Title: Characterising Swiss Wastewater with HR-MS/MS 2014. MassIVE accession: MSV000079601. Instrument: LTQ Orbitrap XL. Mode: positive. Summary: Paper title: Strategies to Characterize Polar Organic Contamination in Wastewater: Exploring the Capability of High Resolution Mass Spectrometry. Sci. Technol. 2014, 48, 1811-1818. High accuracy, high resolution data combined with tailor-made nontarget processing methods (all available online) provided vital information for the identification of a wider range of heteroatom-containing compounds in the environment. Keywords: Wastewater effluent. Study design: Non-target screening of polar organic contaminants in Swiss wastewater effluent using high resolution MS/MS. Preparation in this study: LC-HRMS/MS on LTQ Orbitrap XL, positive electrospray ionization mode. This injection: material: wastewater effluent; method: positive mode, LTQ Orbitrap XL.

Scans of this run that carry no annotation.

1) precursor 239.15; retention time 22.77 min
{"msms": [[90.930, 500], [123.055, 144], [131.058, 119], [132.894, 582], [151.018, 113], [161.032, 116], [170.865, 197], [182.132, 797], [183.074, 141], [195.056, 579], [202.940, 266], [205.906, 106], [206.892, 840], [209.028, 555], [221.058, 999], [221.941, 135], [222.867, 114], [224.008, 160]]}

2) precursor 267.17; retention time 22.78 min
{"msms": [[98.889, 450], [124.958, 91], [151.194, 83], [161.165, 77], [167.012, 135], [181.944, 144], [196.865, 92], [198.826, 106], [206.960, 159], [208.060, 175], [208.987, 115], [210.980, 451], [220.954, 309], [231.080, 132], [234.939, 539], [239.167, 109], [249.081, 999], [250.870, 390]]}

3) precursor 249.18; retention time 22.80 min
{"msms": [[120.842, 22], [147.041, 37], [174.916, 80], [187.005, 42], [189.169, 107], [190.976, 57], [193.084, 65], [200.821, 20], [203.097, 62], [205.128, 126], [212.924, 44], [216.849, 439], [231.051, 999]]}

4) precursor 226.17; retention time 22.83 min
{"msms": [[127.069, 69], [136.951, 49], [141.925, 87], [148.113, 27], [150.952, 24], [151.955, 71], [169.920, 999], [179.960, 102], [184.009, 634], [194.052, 65], [194.842, 33], [198.119, 44], [207.849, 202], [208.953, 102], [211.078, 188]]}

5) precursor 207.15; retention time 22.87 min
{"msms": [[71.954, 97], [90.929, 38], [101.003, 53], [123.006, 35], [129.010, 53], [130.851, 23], [132.959, 640], [134.941, 37], [145.053, 271], [148.813, 30], [149.830, 29], [150.984, 999], [160.967, 23], [164.954, 128], [174.049, 60], [174.910, 529], [186.992, 34], [188.924, 393]]}

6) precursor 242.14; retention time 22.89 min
{"msms": [[131.133, 34], [144.973, 28], [146.932, 71], [148.958, 39], [157.909, 166], [163.070, 122], [184.089, 152], [185.952, 999], [192.863, 55], [196.963, 45], [198.106, 80], [199.956, 794], [206.081, 68], [209.965, 505], [212.051, 89], [213.091, 54], [223.917, 427], [225.075, 82]]}

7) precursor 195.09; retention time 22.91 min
{"msms": [[59.004, 70], [80.957, 75], [88.980, 169], [107.037, 50], [119.039, 64], [121.096, 114], [124.944, 52], [132.980, 214], [135.079, 116], [137.044, 65], [137.944, 999], [148.935, 157], [150.909, 69], [153.150, 108], [153.930, 67], [164.986, 92], [176.058, 130], [177.012, 802]]}

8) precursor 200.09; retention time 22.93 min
{"msms": [[74.000, 23], [86.958, 58], [88.914, 184], [111.140, 139], [116.026, 78], [126.947, 86], [137.083, 37], [139.950, 71], [143.995, 93], [147.167, 31], [154.929, 187], [166.872, 35], [167.947, 999], [169.950, 54], [171.972, 589], [181.964, 610], [182.997, 291]]}

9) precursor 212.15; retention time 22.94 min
{"msms": [[114.118, 50], [116.948, 61], [124.944, 47], [125.922, 258], [127.043, 57], [128.165, 103], [134.019, 139], [138.885, 53], [153.031, 36], [154.837, 85], [163.057, 401], [165.816, 217], [169.928, 999], [176.211, 73], [179.995, 536], [181.872, 94], [194.031, 598], [195.090, 325]]}

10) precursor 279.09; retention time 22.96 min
{"msms": [[140.993, 21], [148.901, 661], [200.938, 536], [204.761, 999], [210.828, 29], [219.161, 23], [222.928, 72], [232.905, 43], [237.116, 38], [246.880, 198], [261.030, 57]]}

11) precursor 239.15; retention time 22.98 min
{"msms": [[72.017, 51], [90.955, 396], [133.003, 214], [145.960, 54], [160.894, 38], [162.192, 91], [170.909, 138], [181.982, 611], [193.011, 449], [194.942, 337], [207.018, 999], [207.829, 62], [209.031, 372], [210.873, 48], [219.044, 43], [221.025, 286], [222.770, 159], [224.926, 107]]}

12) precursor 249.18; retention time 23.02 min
{"msms": [[136.892, 33], [151.838, 28], [159.823, 27], [167.003, 45], [173.079, 85], [189.091, 90], [193.026, 52], [202.872, 145], [206.994, 73], [216.755, 455], [220.745, 26], [231.044, 999], [234.289, 25]]}

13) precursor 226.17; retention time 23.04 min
{"msms": [[85.875, 40], [119.870, 25], [141.915, 300], [148.000, 93], [150.941, 35], [166.041, 92], [168.120, 30], [169.927, 999], [177.033, 76], [179.949, 81], [181.959, 81], [184.048, 908], [193.965, 257], [195.838, 46], [197.117, 29], [209.118, 123]]}

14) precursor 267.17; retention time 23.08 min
{"msms": [[98.973, 119], [107.028, 83], [142.003, 163], [153.015, 119], [154.906, 189], [160.950, 118], [187.967, 208], [198.925, 169], [208.903, 127], [210.955, 486], [220.983, 253], [225.003, 198], [231.048, 245], [235.020, 999], [239.013, 80], [249.082, 664], [249.889, 182], [251.036, 751]]}

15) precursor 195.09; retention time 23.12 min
{"msms": [[80.969, 76], [88.984, 284], [93.039, 59], [93.968, 41], [96.880, 45], [110.043, 39], [123.083, 32], [130.912, 184], [132.997, 497], [135.149, 121], [135.944, 51], [137.922, 758], [151.141, 87], [167.195, 51], [177.010, 999], [180.000, 23]]}

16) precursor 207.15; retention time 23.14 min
{"msms": [[71.935, 136], [90.930, 44], [100.960, 31], [103.035, 37], [119.018, 31], [128.908, 76], [132.902, 567], [144.891, 397], [147.142, 84], [148.968, 53], [150.898, 999], [160.983, 121], [173.831, 47], [174.914, 701], [178.970, 62], [189.056, 344], [189.958, 104], [190.865, 65]]}

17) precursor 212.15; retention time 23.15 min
{"msms": [[74.062, 85], [125.868, 117], [137.952, 92], [141.132, 59], [149.114, 77], [150.143, 46], [152.041, 45], [155.870, 36], [162.882, 247], [167.053, 51], [169.072, 91], [170.027, 999], [180.010, 322], [184.065, 156], [184.877, 64], [194.039, 426], [195.136, 137]]}

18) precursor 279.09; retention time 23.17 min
{"msms": [[148.886, 854], [166.898, 32], [200.924, 387], [204.000, 42], [204.834, 999], [223.112, 55], [233.031, 72], [246.884, 317], [261.072, 93]]}

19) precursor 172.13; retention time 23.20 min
{"msms": [[71.892, 348], [72.916, 145], [84.880, 54], [88.911, 847], [89.961, 492], [94.869, 43], [98.000, 25], [102.083, 38], [112.084, 83], [116.159, 104], [126.000, 180], [127.967, 341], [131.128, 45], [143.981, 257], [153.861, 999], [154.884, 916], [157.905, 62], [167.193, 100]]}

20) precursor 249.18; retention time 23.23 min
{"msms": [[170.986, 26], [173.161, 41], [175.048, 81], [188.916, 59], [191.031, 44], [193.002, 69], [202.767, 261], [203.996, 44], [204.993, 84], [206.999, 93], [212.958, 63], [216.769, 284], [219.228, 53], [221.206, 21], [231.120, 999]]}

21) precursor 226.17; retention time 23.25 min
{"msms": [[142.009, 100], [144.030, 66], [146.912, 47], [152.026, 44], [167.028, 59], [170.061, 843], [184.094, 999], [190.115, 46], [193.822, 233], [195.143, 67], [207.847, 194], [210.062, 65]]}

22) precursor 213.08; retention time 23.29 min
{"msms": [[71.002, 73], [72.063, 269], [78.004, 209], [82.970, 101], [88.000, 203], [135.121, 74], [140.916, 44], [143.034, 29], [148.906, 160], [152.883, 125], [155.036, 51], [156.954, 73], [166.899, 106], [170.937, 282], [177.123, 40], [180.949, 667], [184.990, 999], [194.962, 564]]}

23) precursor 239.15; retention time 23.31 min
{"msms": [[78.019, 132], [90.859, 291], [125.068, 85], [133.054, 310], [153.076, 85], [159.043, 64], [167.119, 56], [179.008, 80], [181.147, 108], [181.910, 611], [194.061, 95], [194.923, 450], [203.126, 160], [207.013, 999], [209.070, 611], [210.894, 82], [221.012, 488], [223.007, 57]]}

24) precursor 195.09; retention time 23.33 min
{"msms": [[68.920, 45], [80.947, 36], [88.958, 161], [97.044, 66], [98.033, 48], [108.997, 45], [120.945, 98], [126.954, 119], [132.989, 142], [134.822, 79], [137.978, 546], [148.836, 65], [151.109, 67], [161.801, 57], [165.198, 27], [167.126, 76], [177.017, 999]]}

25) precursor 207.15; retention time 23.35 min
{"msms": [[72.007, 82], [81.017, 21], [88.941, 203], [90.865, 39], [129.040, 24], [130.930, 35], [133.004, 380], [145.011, 326], [146.904, 62], [150.976, 999], [160.906, 85], [162.948, 55], [165.001, 57], [173.848, 53], [177.060, 28], [178.947, 23], [189.164, 220], [190.986, 36]]}

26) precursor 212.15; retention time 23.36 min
{"msms": [[126.035, 32], [135.866, 23], [163.004, 139], [166.175, 35], [168.944, 78], [169.949, 999], [175.998, 36], [180.002, 210], [184.051, 43], [194.071, 164], [194.917, 187], [197.162, 32]]}

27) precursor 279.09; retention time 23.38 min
{"msms": [[148.878, 618], [200.895, 438], [204.815, 999], [222.959, 46], [233.026, 25], [246.983, 212], [260.874, 46]]}

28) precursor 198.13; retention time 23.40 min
{"msms": [[81.013, 83], [95.865, 112], [110.000, 49], [114.007, 170], [125.017, 565], [130.083, 25], [135.053, 86], [135.917, 43], [137.134, 68], [137.958, 100], [138.967, 95], [153.000, 30], [156.087, 131], [166.051, 500], [167.083, 34], [179.854, 999], [181.010, 565]]}

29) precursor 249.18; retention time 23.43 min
{"msms": [[133.049, 48], [160.914, 34], [175.007, 27], [188.994, 132], [190.954, 54], [193.057, 61], [202.807, 127], [204.964, 45], [206.986, 76], [213.153, 27], [216.749, 339], [231.011, 999]]}

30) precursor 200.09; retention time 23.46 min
{"msms": [[100.028, 80], [102.083, 25], [110.952, 39], [119.111, 60], [127.000, 24], [129.955, 176], [140.105, 87], [143.848, 295], [147.029, 63], [153.958, 51], [154.988, 144], [157.917, 24], [164.042, 98], [167.115, 105], [170.971, 72], [171.955, 999], [182.010, 561], [183.121, 110]]}

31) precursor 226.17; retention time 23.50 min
{"msms": [[113.889, 24], [141.888, 110], [152.036, 29], [154.040, 55], [162.159, 80], [165.967, 30], [169.928, 999], [183.954, 736], [193.972, 285], [195.071, 51], [198.217, 23], [207.805, 71], [209.028, 121], [210.989, 63]]}

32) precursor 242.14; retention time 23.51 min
{"msms": [[99.968, 49], [142.048, 104], [145.957, 54], [156.951, 146], [158.112, 63], [163.027, 43], [165.918, 66], [166.892, 36], [181.822, 78], [185.933, 999], [197.029, 58], [198.159, 224], [200.027, 865], [207.207, 33], [209.967, 501], [212.129, 208], [213.968, 38], [224.040, 653]]}

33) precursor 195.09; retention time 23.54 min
{"msms": [[88.864, 101], [107.075, 39], [130.869, 33], [133.007, 93], [134.849, 47], [137.012, 29], [137.911, 86], [162.817, 999], [167.100, 47], [177.089, 437], [180.807, 37]]}

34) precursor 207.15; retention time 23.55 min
{"msms": [[72.049, 46], [80.966, 36], [88.896, 326], [100.997, 45], [128.991, 136], [132.908, 451], [135.163, 29], [137.046, 40], [145.063, 288], [148.914, 44], [150.914, 999], [161.009, 50], [163.087, 37], [165.056, 198], [170.989, 27], [173.889, 89], [179.034, 74], [188.858, 168]]}

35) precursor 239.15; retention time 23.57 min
{"msms": [[90.933, 517], [133.100, 138], [135.058, 96], [138.906, 118], [154.999, 85], [171.064, 71], [174.908, 91], [178.978, 262], [182.032, 999], [189.124, 102], [193.245, 88], [194.005, 73], [195.181, 320], [197.048, 180], [206.944, 971], [208.864, 367], [221.073, 331], [222.983, 159]]}

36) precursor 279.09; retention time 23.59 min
{"msms": [[148.879, 999], [167.191, 31], [200.919, 525], [203.831, 23], [211.049, 29], [216.923, 26], [219.054, 35], [220.907, 25], [222.966, 78], [233.051, 65], [246.944, 395], [249.096, 28], [261.101, 65]]}

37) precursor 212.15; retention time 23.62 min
{"msms": [[82.883, 47], [102.948, 36], [122.971, 51], [124.036, 30], [125.923, 89], [133.949, 95], [148.879, 32], [152.201, 34], [155.961, 115], [163.007, 134], [167.036, 31], [169.887, 999], [179.916, 689], [182.136, 32], [183.970, 37], [194.107, 373], [195.032, 194], [195.874, 30]]}

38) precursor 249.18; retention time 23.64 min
{"msms": [[120.979, 32], [137.072, 30], [161.044, 91], [164.883, 86], [172.999, 56], [174.951, 104], [187.074, 104], [188.993, 98], [191.050, 86], [192.999, 79], [202.799, 136], [205.111, 37], [206.892, 29], [213.128, 100], [216.752, 390], [230.230, 36], [230.985, 999]]}

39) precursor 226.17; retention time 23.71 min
{"msms": [[85.034, 26], [142.015, 158], [170.014, 686], [180.041, 44], [184.087, 999], [193.983, 200], [208.022, 211], [209.143, 93]]}

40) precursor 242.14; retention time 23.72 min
{"msms": [[96.917, 29], [109.035, 58], [123.109, 52], [142.032, 73], [157.881, 128], [162.863, 56], [179.801, 61], [181.963, 55], [186.036, 999], [193.044, 56], [195.944, 213], [197.942, 77], [200.061, 678], [210.211, 112], [214.025, 46], [224.060, 559], [225.058, 240], [227.124, 39]]}

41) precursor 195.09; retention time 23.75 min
{"msms": [[88.904, 280], [112.951, 27], [124.959, 21], [130.923, 45], [132.963, 294], [134.974, 62], [137.975, 537], [138.972, 34], [145.096, 40], [149.094, 58], [150.938, 239], [152.838, 23], [162.170, 131], [167.040, 29], [177.018, 999], [180.808, 89]]}

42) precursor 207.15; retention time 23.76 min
{"msms": [[80.899, 34], [88.955, 410], [90.874, 31], [100.907, 29], [131.000, 51], [132.914, 696], [144.925, 415], [147.002, 58], [149.015, 43], [151.082, 999], [160.844, 28], [165.035, 59], [174.840, 548], [189.063, 414], [190.076, 45], [190.945, 87], [192.205, 28], [192.906, 52]]}

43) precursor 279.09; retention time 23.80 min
{"msms": [[148.861, 625], [200.954, 298], [203.895, 57], [204.799, 999], [222.986, 54], [232.960, 22], [235.063, 20], [247.048, 214], [261.054, 38]]}

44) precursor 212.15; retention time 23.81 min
{"msms": [[83.005, 95], [120.833, 24], [125.112, 43], [135.112, 50], [142.121, 24], [152.111, 117], [154.052, 30], [156.047, 42], [162.982, 163], [166.107, 37], [167.035, 27], [169.924, 999], [179.877, 370], [181.935, 92], [183.995, 87], [194.050, 650], [195.085, 96], [196.030, 41]]}

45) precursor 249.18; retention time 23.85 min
{"msms": [[120.948, 45], [149.094, 32], [161.115, 57], [175.124, 56], [187.071, 32], [188.962, 141], [191.094, 65], [192.982, 136], [202.869, 128], [207.098, 24], [216.878, 288], [221.022, 49], [231.019, 999], [233.921, 22]]}

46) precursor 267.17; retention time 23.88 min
{"msms": [[98.949, 200], [133.014, 74], [150.995, 84], [154.949, 85], [157.176, 108], [190.142, 240], [193.039, 125], [199.080, 163], [207.061, 121], [207.942, 140], [208.958, 249], [211.092, 428], [231.197, 236], [234.861, 578], [239.046, 156], [248.927, 999], [250.170, 332], [250.949, 493]]}

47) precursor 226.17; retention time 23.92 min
{"msms": [[120.953, 25], [123.974, 30], [141.922, 64], [144.031, 21], [146.956, 24], [155.986, 46], [169.930, 999], [180.099, 51], [181.872, 23], [184.043, 489], [191.228, 28], [194.003, 114], [195.959, 35], [211.087, 100]]}

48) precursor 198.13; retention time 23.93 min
{"msms": [[91.000, 21], [96.987, 112], [99.963, 44], [114.000, 31], [123.947, 58], [124.859, 131], [127.910, 124], [133.839, 109], [150.833, 30], [155.924, 118], [162.083, 25], [163.793, 103], [165.904, 999], [169.969, 190], [179.966, 724], [180.807, 103]]}

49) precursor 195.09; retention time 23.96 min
{"msms": [[80.947, 38], [88.958, 329], [96.953, 91], [107.000, 22], [118.885, 45], [121.135, 95], [124.961, 82], [133.101, 310], [134.958, 190], [136.000, 27], [137.983, 839], [149.039, 45], [149.941, 51], [151.039, 66], [165.121, 113], [176.916, 999], [177.967, 36]]}

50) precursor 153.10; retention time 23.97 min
{"msms": [[56.047, 73], [78.957, 74], [83.925, 188], [96.917, 36], [104.874, 75], [107.024, 110], [122.869, 74], [124.000, 35], [125.009, 183], [135.094, 999], [138.892, 864]]}

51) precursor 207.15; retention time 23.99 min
{"msms": [[72.010, 161], [88.896, 334], [90.884, 115], [100.936, 78], [106.980, 44], [117.152, 41], [125.070, 59], [129.092, 39], [130.990, 41], [132.892, 467], [145.073, 316], [149.043, 31], [150.945, 999], [173.896, 37], [174.868, 733], [188.974, 373], [191.869, 64], [198.127, 32]]}

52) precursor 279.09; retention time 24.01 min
{"msms": [[148.828, 668], [167.050, 22], [200.946, 305], [203.982, 26], [204.782, 999], [219.090, 22], [222.976, 60], [232.937, 66], [247.115, 201], [260.919, 43]]}

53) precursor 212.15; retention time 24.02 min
{"msms": [[109.049, 58], [109.953, 37], [143.177, 67], [163.011, 240], [165.879, 52], [168.941, 148], [169.992, 999], [175.037, 54], [176.917, 21], [179.894, 326], [181.854, 26], [184.057, 36], [193.992, 433], [195.084, 231]]}

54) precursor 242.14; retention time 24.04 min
{"msms": [[84.911, 36], [88.116, 69], [143.942, 35], [152.027, 103], [157.933, 105], [162.930, 181], [178.047, 51], [181.957, 75], [186.033, 999], [197.943, 48], [199.927, 768], [209.943, 151], [212.030, 83], [223.995, 632], [225.045, 211], [226.025, 40], [226.949, 78], [237.835, 59]]}

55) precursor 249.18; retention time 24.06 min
{"msms": [[132.974, 31], [134.837, 23], [165.042, 70], [174.993, 24], [185.075, 22], [189.112, 186], [190.982, 48], [193.171, 60], [202.953, 150], [204.932, 62], [206.936, 69], [216.895, 271], [220.992, 34], [231.052, 999], [232.986, 25]]}

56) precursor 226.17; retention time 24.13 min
{"msms": [[107.053, 33], [134.000, 33], [141.959, 21], [144.019, 75], [145.125, 29], [169.922, 999], [179.876, 51], [184.077, 626], [190.134, 27], [194.068, 84], [197.924, 58], [208.115, 152], [209.045, 154], [210.011, 52]]}

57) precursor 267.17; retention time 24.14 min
{"msms": [[107.083, 73], [108.987, 92], [116.082, 96], [153.118, 49], [167.109, 45], [173.064, 83], [185.036, 95], [191.984, 52], [194.962, 158], [209.142, 145], [211.081, 372], [220.899, 122], [224.123, 56], [234.961, 400], [236.782, 64], [249.098, 999], [250.185, 65], [250.808, 665]]}

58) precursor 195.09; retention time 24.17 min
{"msms": [[80.948, 36], [88.965, 143], [132.957, 151], [136.995, 21], [137.988, 138], [150.982, 96], [162.822, 999], [166.881, 46], [176.973, 310]]}

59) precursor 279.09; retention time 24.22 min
{"msms": [[148.839, 489], [166.955, 22], [200.958, 165], [204.786, 999], [222.987, 50], [233.066, 30], [246.977, 151], [261.043, 69]]}

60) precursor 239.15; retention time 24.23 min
{"msms": [[90.864, 711], [132.966, 391], [150.985, 154], [157.008, 168], [158.070, 128], [161.002, 103], [165.116, 192], [181.966, 933], [192.977, 233], [194.206, 229], [195.020, 380], [196.931, 125], [207.021, 815], [209.055, 999], [211.261, 146], [220.980, 975], [223.073, 359], [224.897, 200]]}

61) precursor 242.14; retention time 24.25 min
{"msms": [[113.038, 47], [133.036, 51], [137.947, 34], [157.958, 109], [166.958, 42], [178.069, 83], [180.074, 52], [182.946, 40], [185.948, 999], [195.966, 51], [197.900, 65], [200.023, 752], [206.043, 53], [209.842, 268], [211.955, 42], [214.001, 85], [223.984, 431], [224.923, 203]]}

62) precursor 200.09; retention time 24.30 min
{"msms": [[87.951, 60], [111.082, 98], [124.866, 48], [125.999, 139], [126.971, 238], [139.125, 32], [141.103, 84], [144.037, 124], [149.955, 72], [155.032, 74], [158.178, 82], [158.865, 54], [163.983, 44], [166.961, 63], [167.853, 654], [171.936, 999], [181.949, 152], [182.984, 241]]}

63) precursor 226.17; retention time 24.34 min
{"msms": [[104.878, 28], [138.028, 43], [141.908, 110], [144.108, 87], [155.809, 31], [156.977, 27], [162.947, 63], [165.914, 73], [170.052, 999], [183.119, 51], [183.981, 673], [185.210, 42], [190.036, 29], [193.978, 142], [197.166, 92], [198.057, 120], [208.027, 157], [209.055, 63]]}

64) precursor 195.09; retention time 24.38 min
{"msms": [[81.035, 29], [88.918, 200], [96.958, 43], [99.000, 26], [127.090, 145], [132.903, 254], [135.024, 140], [137.126, 24], [137.845, 695], [144.970, 33], [149.052, 135], [158.859, 83], [165.027, 35], [166.960, 27], [176.875, 999]]}

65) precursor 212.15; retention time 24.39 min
{"msms": [[63.023, 38], [82.957, 25], [95.952, 27], [97.048, 39], [119.039, 32], [126.015, 86], [152.973, 93], [155.024, 48], [155.877, 209], [163.020, 104], [165.952, 32], [169.940, 999], [179.908, 531], [184.084, 61], [194.063, 480], [195.013, 288]]}

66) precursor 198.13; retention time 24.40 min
{"msms": [[84.878, 138], [113.917, 45], [115.917, 31], [117.999, 196], [118.833, 52], [123.991, 258], [124.840, 150], [127.968, 60], [132.972, 65], [133.832, 104], [138.128, 64], [142.037, 106], [155.841, 155], [161.947, 73], [165.815, 999], [170.125, 380], [179.946, 759], [181.143, 105]]}

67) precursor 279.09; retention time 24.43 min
{"msms": [[148.879, 723], [166.874, 20], [200.884, 239], [204.768, 999], [222.951, 46], [232.948, 38], [246.846, 158], [261.152, 60]]}

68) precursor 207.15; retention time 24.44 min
{"msms": [[71.919, 107], [73.041, 32], [88.944, 430], [119.042, 27], [129.032, 104], [132.880, 703], [144.941, 258], [147.139, 46], [150.922, 999], [160.944, 166], [162.101, 52], [164.996, 107], [173.931, 26], [179.000, 65], [188.924, 229], [190.071, 59], [190.906, 49], [192.953, 37]]}

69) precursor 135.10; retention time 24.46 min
{"msms": [[88.862, 109], [100.898, 40], [102.890, 999], [107.007, 123], [120.872, 46]]}

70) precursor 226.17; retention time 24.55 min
{"msms": [[134.050, 23], [138.829, 57], [141.926, 112], [149.873, 37], [163.133, 23], [165.801, 32], [170.024, 999], [183.996, 781], [193.991, 276], [194.994, 48], [208.146, 112], [210.777, 66]]}

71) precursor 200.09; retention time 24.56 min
{"msms": [[69.997, 69], [70.918, 85], [90.990, 45], [121.061, 81], [123.876, 44], [126.913, 164], [140.024, 45], [140.872, 24], [152.917, 22], [154.960, 25], [164.129, 30], [167.864, 621], [171.834, 999], [182.005, 346], [183.087, 130], [185.215, 25]]}

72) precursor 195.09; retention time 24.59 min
{"msms": [[88.964, 371], [96.957, 100], [125.028, 69], [126.871, 53], [130.878, 49], [132.840, 359], [134.891, 297], [136.872, 142], [137.906, 376], [148.998, 600], [150.038, 162], [150.934, 363], [153.076, 178], [159.126, 108], [164.919, 198], [167.111, 129], [176.901, 999], [180.894, 75]]}

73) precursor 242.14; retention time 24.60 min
{"msms": [[77.878, 36], [96.942, 42], [122.134, 37], [139.083, 49], [158.038, 190], [180.036, 64], [181.042, 31], [186.081, 936], [193.129, 26], [197.917, 104], [199.959, 999], [206.952, 121], [209.264, 64], [209.945, 525], [211.970, 36], [213.843, 98], [224.007, 293], [225.075, 99]]}

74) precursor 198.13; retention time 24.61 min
{"msms": [[68.917, 35], [84.874, 69], [92.036, 69], [97.996, 163], [115.881, 78], [124.167, 48], [126.048, 67], [127.122, 74], [127.881, 143], [129.166, 108], [135.129, 97], [141.167, 40], [141.917, 35], [147.872, 109], [151.956, 123], [162.167, 34], [165.800, 999], [180.056, 727]]}
